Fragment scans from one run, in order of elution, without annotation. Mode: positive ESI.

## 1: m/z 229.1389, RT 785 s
90.9764:58 119.9718:42 130.0835:90 145.9524:69 165.9982:50 186.9789:90 189.1120:143 200.9019:63 204.1021:156 229.1425:999

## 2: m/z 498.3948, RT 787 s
175.0693:55 188.1045:343 189.1175:93 190.0859:86 216.1356:999 217.1394:209 218.1185:73 234.1465:659 235.1528:64 498.3943:965

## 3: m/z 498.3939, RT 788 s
151.0756:62 178.0908:72 188.1064:257 216.1356:770 217.1387:90 218.1156:231 234.1472:722 235.1487:93 240.2438:65 498.3966:999

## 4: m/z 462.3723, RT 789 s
222.1300:60 223.1336:217 224.1396:82 251.1285:670 252.1340:169 264.1404:279 265.1446:52 266.1526:404 430.3473:84 462.3717:999

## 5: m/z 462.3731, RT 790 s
221.1228:43 223.1363:192 251.1284:492 252.1344:87 264.1378:119 266.1515:465 267.1525:66 404.2937:37 460.3502:60 462.3722:999

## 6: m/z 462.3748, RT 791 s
223.1360:184 251.0945:51 251.1299:633 252.1333:165 264.1406:324 266.0998:49 266.1523:531 267.1561:68 430.3496:58 462.3723:999

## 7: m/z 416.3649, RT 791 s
85.1019:20 122.0754:28 150.0654:155 151.0747:490 152.0785:51 164.0814:26 177.0943:20 191.1070:187 192.1138:32 416.3651:999

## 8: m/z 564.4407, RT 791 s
188.1027:37 202.1219:134 203.1257:34 217.1418:30 264.2709:51 438.3531:42 548.4114:278 549.4144:89 562.4358:114 564.4424:999

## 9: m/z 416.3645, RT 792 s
121.0640:38 122.0684:34 150.0663:182 151.0734:527 152.0798:67 177.0921:24 191.1035:159 206.1320:25 373.2548:24 416.3651:999

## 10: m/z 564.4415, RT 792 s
188.1066:66 202.1216:135 217.1455:32 264.2715:41 520.3720:59 548.4081:224 549.4151:70 561.3441:27 562.4388:185 564.4419:999

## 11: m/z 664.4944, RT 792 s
202.1196:60 331.1826:76 523.4728:999 524.4762:312 525.4758:100 610.4419:172 646.4837:55 661.4225:62 661.5288:94 662.4418:80

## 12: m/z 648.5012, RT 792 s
202.1247:111 364.1868:119 578.5140:999 579.5117:360 615.4595:144 630.4916:538 631.4954:116 645.5011:152 646.4963:176 648.5007:472

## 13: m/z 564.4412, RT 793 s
202.1223:70 264.2637:37 520.3795:61 521.3823:29 548.4102:207 549.4194:67 550.4146:25 550.5197:28 562.4406:230 564.4409:999

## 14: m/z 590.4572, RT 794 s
142.9368:38 188.1086:32 202.1213:70 217.1422:26 511.2807:42 546.3945:28 574.4278:187 575.4299:86 576.4487:28 590.4570:999

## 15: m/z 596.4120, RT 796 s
142.9361:158 204.1010:414 205.1027:136 323.1490:102 334.1451:85 348.1593:132 512.3099:249 513.3204:125 593.4843:165 596.4117:999

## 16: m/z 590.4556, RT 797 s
142.9385:26 189.1119:29 202.1224:69 546.3871:69 547.3972:24 574.4189:121 575.4316:87 576.4388:24 588.5035:36 590.4577:999

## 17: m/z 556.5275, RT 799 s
252.2668:259 264.2658:825 265.2687:193 282.2773:272 300.2871:158 536.5009:438 537.5065:178 538.5150:315 539.5215:162 556.5306:999

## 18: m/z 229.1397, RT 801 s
130.0807:73 163.9657:105 170.0975:61 174.1047:80 184.8913:77 186.1148:73 186.9807:73 204.0950:163 211.1181:83 229.1377:999

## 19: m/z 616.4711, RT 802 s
149.0965:98 201.1122:119 204.1045:68 216.1365:447 217.1431:326 337.1673:81 362.1717:56 460.2845:58 530.3638:49 616.4708:999

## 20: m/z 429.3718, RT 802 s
149.0940:100 163.1108:175 165.0882:756 177.1195:109 191.1041:96 205.1202:126 311.3065:94 427.2946:310 427.3716:87 429.3738:999

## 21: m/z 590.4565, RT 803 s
142.9380:496 295.1179:161 511.2798:304 548.4139:123 574.4245:249 575.4297:161 576.4361:368 587.5475:713 588.5467:141 590.4539:999

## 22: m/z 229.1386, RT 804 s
120.9693:93 136.1091:117 163.9663:260 175.0962:93 176.1105:93 187.0282:78 204.0962:89 212.1298:97 227.2795:78 229.1399:999

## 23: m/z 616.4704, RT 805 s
201.1140:118 202.1216:38 204.0991:61 216.1369:308 217.1424:178 218.1521:39 348.1569:39 362.1729:42 530.3630:41 616.4718:999

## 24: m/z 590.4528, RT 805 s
142.9375:150 308.1256:173 364.1871:71 511.2743:99 575.4310:77 576.4410:175 577.4379:80 587.5471:582 588.5525:329 590.4569:999

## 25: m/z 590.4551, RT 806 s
142.9353:64 294.1101:81 295.1225:54 308.1278:131 378.2068:72 511.2836:70 576.4372:86 587.5469:362 588.5466:143 590.4541:999

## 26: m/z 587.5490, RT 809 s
294.1116:128 295.1184:186 308.1266:250 322.1433:111 364.1912:84 378.2044:113 420.2529:84 576.4407:121 585.5326:164 587.5505:999

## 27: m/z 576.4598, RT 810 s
164.9187:31 334.2351:42 352.2515:18 383.2706:26 513.2521:15 534.3560:15 573.4457:17 573.5355:61 574.5260:50 576.4608:999

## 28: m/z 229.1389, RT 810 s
119.9615:84 119.9761:96 162.9940:80 173.9568:92 174.0955:96 186.9793:80 204.0962:245 211.1196:130 229.1392:999

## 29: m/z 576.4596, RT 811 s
164.9223:265 285.2971:156 334.2362:187 352.2521:69 354.2386:71 473.3970:78 555.5505:98 573.5345:999 574.5391:505 576.4651:774

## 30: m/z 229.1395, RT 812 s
84.0829:102 90.9761:87 118.9696:135 119.9763:69 145.9501:215 148.0899:69 158.9645:87 181.9760:77 186.9807:80 229.1405:999

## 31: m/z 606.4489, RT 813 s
240.0979:83 268.0941:87 283.1199:84 561.4419:83 563.4363:434 564.4365:80 578.4623:219 603.4100:92 603.4554:104 606.4519:999

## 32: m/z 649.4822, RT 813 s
204.1080:72 485.3818:62 590.4605:89 592.5228:150 615.4703:99 632.5037:93 647.3865:68 647.4456:183 647.5226:101 649.4809:999

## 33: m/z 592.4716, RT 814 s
142.9385:87 188.1051:50 310.3059:63 511.2862:90 548.4154:45 576.4443:170 577.4333:80 589.4412:97 590.4570:374 592.4720:999

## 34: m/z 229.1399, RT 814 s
141.9838:78 186.9801:71 187.0385:81 187.1203:74 189.1347:61 204.1013:300 229.1392:999

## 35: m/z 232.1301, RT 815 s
107.0559:115 110.0571:107 125.0682:123 149.0780:174 174.0907:123 189.0769:178 192.1208:182 203.0922:103 204.0964:151 232.1300:999

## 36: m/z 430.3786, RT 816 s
136.0891:36 163.1121:47 164.0831:154 165.0896:842 166.0949:92 175.1105:33 177.0878:44 191.1020:48 205.1214:168 430.3793:999

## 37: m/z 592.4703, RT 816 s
142.9383:99 202.1217:49 310.3076:58 511.2799:61 548.4105:74 576.4351:167 577.4459:63 589.4505:64 590.4565:197 592.4721:999

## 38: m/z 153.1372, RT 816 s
109.1001:66 153.1366:999

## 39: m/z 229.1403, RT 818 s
108.0396:97 145.9479:62 163.9646:86 211.1270:86 229.1367:999

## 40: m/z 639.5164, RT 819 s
250.2536:42 322.1485:41 353.2745:45 357.2717:210 618.4840:132 619.4742:52 636.1165:39 636.4910:110 637.4897:88 639.5135:999

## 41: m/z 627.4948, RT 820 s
204.1321:29 213.0963:27 347.2548:83 467.8167:27 576.4426:29 624.3067:27 624.4846:40 625.3974:44 625.4772:46 627.4948:999

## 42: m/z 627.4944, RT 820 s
99.0778:15 114.0918:14 347.2572:55 348.2528:34 624.4336:17 624.4637:16 625.3895:28 625.4414:28 625.4852:61 627.4950:999

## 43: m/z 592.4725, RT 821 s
142.9359:30 202.1215:67 548.4075:53 549.4116:35 564.4385:25 576.4386:192 577.4449:58 589.4615:25 590.4717:290 592.4708:999

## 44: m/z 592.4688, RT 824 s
142.9393:38 202.1223:41 348.2496:41 511.2772:41 548.4030:49 576.4409:85 577.4399:106 589.4511:33 590.4744:999 592.4702:720

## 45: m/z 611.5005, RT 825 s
204.1002:88 370.2301:104 568.4907:66 608.4179:488 608.5020:54 608.5380:63 609.3287:76 609.4285:180 609.4957:140 611.5021:999

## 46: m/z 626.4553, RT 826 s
151.0721:85 188.1041:51 201.1125:369 202.1178:85 216.1362:999 217.1424:308 218.1481:96 366.2028:96 409.3080:142 626.4567:346

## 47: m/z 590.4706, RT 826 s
202.1199:185 308.1272:152 475.3129:126 511.2785:115 531.3816:100 576.4392:498 577.4467:103 587.4247:169 587.5435:210 590.4672:999

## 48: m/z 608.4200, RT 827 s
204.1071:59 266.0632:32 281.2431:30 403.3470:29 562.4213:50 563.4294:32 605.4681:31 606.4543:115 606.5460:118 608.4179:999

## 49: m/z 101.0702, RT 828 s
100.1126:49 101.0702:999

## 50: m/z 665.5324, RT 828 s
246.1476:29 322.1467:60 324.2092:33 523.4653:58 606.5352:37 631.4807:31 647.4810:36 662.4398:53 663.4496:52 665.5286:999

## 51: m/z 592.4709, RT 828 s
142.9357:63 202.1224:101 548.4097:52 576.4404:410 577.4395:230 578.4439:68 589.3917:42 589.4557:61 590.4692:564 592.4704:999

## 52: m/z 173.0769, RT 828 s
87.0385:89 130.0618:81 173.0751:999

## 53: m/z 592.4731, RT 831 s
188.1071:41 201.1174:37 202.1246:97 532.4117:37 548.4182:47 576.4426:470 577.4368:166 578.4511:59 590.4699:477 592.4679:999

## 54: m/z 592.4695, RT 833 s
202.1193:110 217.1455:39 548.4062:27 564.4366:26 576.4377:433 577.4482:87 589.4522:54 590.3768:35 590.4753:115 592.4737:999

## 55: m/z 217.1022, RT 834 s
80.9480:190 90.9741:59 133.9300:118 176.9506:56 217.1009:999

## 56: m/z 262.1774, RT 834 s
149.0598:134 154.8499:88 156.9487:97 179.1025:64 189.0846:70 190.9858:64 215.1033:73 230.8576:76 232.1074:79 262.1769:999

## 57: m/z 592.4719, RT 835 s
174.0900:31 202.1199:119 217.1424:48 548.4081:35 549.4064:27 576.4395:344 577.4409:135 578.4480:35 590.4657:94 592.4709:999

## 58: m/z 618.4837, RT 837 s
202.1212:91 203.1258:28 217.1419:82 574.4238:81 590.4482:48 602.4586:195 603.4678:72 615.4857:44 616.4751:88 618.4882:999

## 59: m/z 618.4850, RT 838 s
174.0901:39 202.1202:96 203.1234:34 217.1452:62 589.4368:33 602.4507:70 603.4622:78 604.4693:52 616.4742:74 618.4863:999

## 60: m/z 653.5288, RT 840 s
346.2350:45 353.2765:32 585.4923:25 586.5085:45 587.5200:34 650.4174:28 650.5632:25 651.4933:89 651.5764:39 653.5306:999

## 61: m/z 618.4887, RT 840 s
134.0999:66 202.1190:101 586.5958:54 602.4611:232 603.4766:86 604.4660:85 615.5245:129 616.4688:154 616.5339:54 618.4874:999

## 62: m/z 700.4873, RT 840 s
120.9653:140 164.0066:200 537.4808:69 559.4630:90 560.4684:74 657.4460:121 697.4664:55 697.5331:109 698.5703:67 700.4905:999

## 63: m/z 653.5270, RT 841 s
117.9573:32 245.2281:38 262.1420:32 280.1946:31 346.2547:32 569.7630:37 586.5006:42 587.5303:83 651.4946:70 653.5288:999

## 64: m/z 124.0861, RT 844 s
123.0837:101 124.0358:42 124.0853:999

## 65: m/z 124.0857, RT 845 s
81.0687:33 124.0860:999

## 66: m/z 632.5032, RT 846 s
186.0897:195 201.1143:598 202.1210:284 216.1360:768 217.1410:564 415.3531:386 416.3680:210 629.5052:242 630.5158:187 632.5022:999

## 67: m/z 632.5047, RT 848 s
151.0734:183 188.1052:91 201.1131:308 202.1227:225 216.1378:999 217.1440:518 218.1482:174 415.3559:401 629.5089:170 632.5054:886

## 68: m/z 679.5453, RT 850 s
187.1517:29 268.2592:25 340.2536:29 537.4888:503 538.4872:257 539.4872:29 677.3859:29 677.4280:33 677.5681:50 679.5483:999

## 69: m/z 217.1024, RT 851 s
80.9476:220 148.1111:72 152.9421:41 170.9818:67 201.1129:58 202.1193:96 217.1015:999

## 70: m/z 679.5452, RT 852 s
95.0900:18 299.2574:23 537.4910:387 538.4898:154 539.4953:23 562.5197:21 676.5864:23 677.4290:33 677.5825:22 679.5480:999

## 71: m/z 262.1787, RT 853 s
80.9468:766 107.9672:633 111.0819:932 147.0802:999 150.0648:533 151.0653:633 161.0958:666 176.0023:466 220.0851:433

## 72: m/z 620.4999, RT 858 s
202.1204:67 294.1145:56 576.4449:57 577.4468:81 602.4775:56 604.4676:476 605.4700:267 617.4814:53 618.4875:288 620.5020:999

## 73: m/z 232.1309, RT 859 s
144.0816:109 149.0562:143 158.0928:124 158.1373:171 162.9975:171 190.0982:190 190.8986:171 204.1004:580 216.1132:143 232.1324:999

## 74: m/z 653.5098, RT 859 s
215.1510:15 223.0636:14 254.9774:13 275.2232:13 353.1058:16 650.4711:23 650.5395:32 651.4909:16 651.9528:13 653.5109:999

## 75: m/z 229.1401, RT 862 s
90.9774:84 118.9658:99 136.1047:95 149.0697:92 163.9628:129 186.9778:95 189.0772:84 189.1143:173 204.1013:129 229.1375:999

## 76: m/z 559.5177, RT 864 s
132.9866:12 137.1254:10 257.2311:10 263.8073:10 294.1103:11 343.1427:11 358.3091:12 498.3315:11 537.3636:12 559.5188:999

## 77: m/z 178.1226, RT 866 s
136.0472:84 137.0716:102 178.1241:999

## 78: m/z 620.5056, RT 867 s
188.1059:51 202.1232:96 576.4443:86 577.4501:45 591.4611:42 604.4727:398 605.4761:243 606.4907:48 618.4634:152 620.5059:999

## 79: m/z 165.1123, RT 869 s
123.0921:167 124.0721:123 124.0883:502 125.0905:223 147.0901:246 148.0890:100 149.0693:156 163.0920:134 165.1104:999

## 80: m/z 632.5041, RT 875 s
202.1201:89 320.1689:54 349.1748:51 350.1749:44 366.2088:43 430.9162:87 616.4742:268 617.4716:148 630.5045:52 632.5057:999

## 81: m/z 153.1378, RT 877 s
111.0917:18 153.1377:999

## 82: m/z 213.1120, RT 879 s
130.0847:249 131.0539:40 131.0830:43 153.1617:34 173.0952:28 182.1321:40 199.0834:43 213.1116:999

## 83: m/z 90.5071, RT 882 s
74.9395:29 78.9302:37 78.9986:236 79.9992:35 83.9980:42 85.9909:35 87.0041:209 88.0043:999 89.0027:143

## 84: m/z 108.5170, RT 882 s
77.9978:123 87.0039:999 95.0335:67 96.0094:864 97.0033:90 97.9502:118 98.0139:564 105.0112:84 106.0136:136 107.0149:106

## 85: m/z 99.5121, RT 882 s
77.9993:46 78.9994:44 87.0038:359 88.0042:664 89.0023:113 89.9975:30 92.9478:37 96.0089:51 97.0095:999 98.0070:561

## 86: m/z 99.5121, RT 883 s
77.9996:79 78.9994:213 87.0041:687 88.0042:639 89.0017:233 90.9507:50 92.9471:65 96.0093:319 97.0091:999 98.0078:259

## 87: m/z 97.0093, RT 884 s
77.9993:550 86.0056:658 87.0045:999 87.0690:267 87.1233:192 88.0038:258 90.9470:375 95.0071:208 97.0125:275

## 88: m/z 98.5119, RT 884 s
77.9990:93 82.9974:62 86.0074:74 87.0036:999 88.0049:298 89.0028:54 89.0988:35 90.9458:112 96.0094:645 97.0092:362

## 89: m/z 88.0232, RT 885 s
74.9970:76 77.9991:498 78.0447:45 82.9948:79 85.0069:70 86.0067:999

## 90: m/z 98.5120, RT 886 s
77.9998:158 78.9997:36 86.0006:25 86.0271:38 87.0042:999 88.0058:118 88.9540:29 90.9458:43 96.0095:622 97.0099:132

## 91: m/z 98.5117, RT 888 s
77.9987:103 82.9976:32 86.0067:82 87.0044:999 87.9662:15 88.0078:27 90.0120:20 90.9479:62 96.0087:549 97.0103:111

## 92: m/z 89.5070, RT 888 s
77.0011:10 77.9992:96 82.9962:11 86.0065:88 87.0043:999 88.0065:24

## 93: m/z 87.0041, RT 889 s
84.0167:999

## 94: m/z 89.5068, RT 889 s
77.0026:16 77.9988:148 82.9980:39 86.0063:129 87.0043:999 88.0041:13

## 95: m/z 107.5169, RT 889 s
79.9448:88 82.9810:85 86.0062:999 87.0046:95 92.9526:95 93.0199:801 95.0108:568 96.0081:191 96.0670:49 97.9510:109

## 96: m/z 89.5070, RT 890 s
77.0007:27 77.9995:112 86.0069:79 87.0041:999 88.0050:15

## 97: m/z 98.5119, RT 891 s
77.9993:168 82.9955:39 86.0062:64 86.9090:23 87.0045:999 88.0248:16 89.9666:23 90.9496:84 96.0093:757 97.0090:61

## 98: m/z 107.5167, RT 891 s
77.0016:137 82.0012:52 84.0150:107 86.0066:999 87.0020:22 93.0219:137 94.0007:79 95.0134:373 96.0103:68 99.0140:31

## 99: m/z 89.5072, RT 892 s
77.9991:132 82.9967:27 86.0069:73 87.0045:999 88.0038:11

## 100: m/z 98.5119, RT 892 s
77.9990:86 86.0057:55 86.8815:13 87.0043:999 87.1165:19 88.0058:26 90.9475:77 95.0121:77 96.0086:661 97.0028:66

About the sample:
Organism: Mus musculus
MS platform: maXis
Preparation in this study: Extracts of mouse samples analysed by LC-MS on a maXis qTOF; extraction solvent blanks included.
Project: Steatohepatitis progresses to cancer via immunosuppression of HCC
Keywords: HCC, NAFLD, NASH
MassIVE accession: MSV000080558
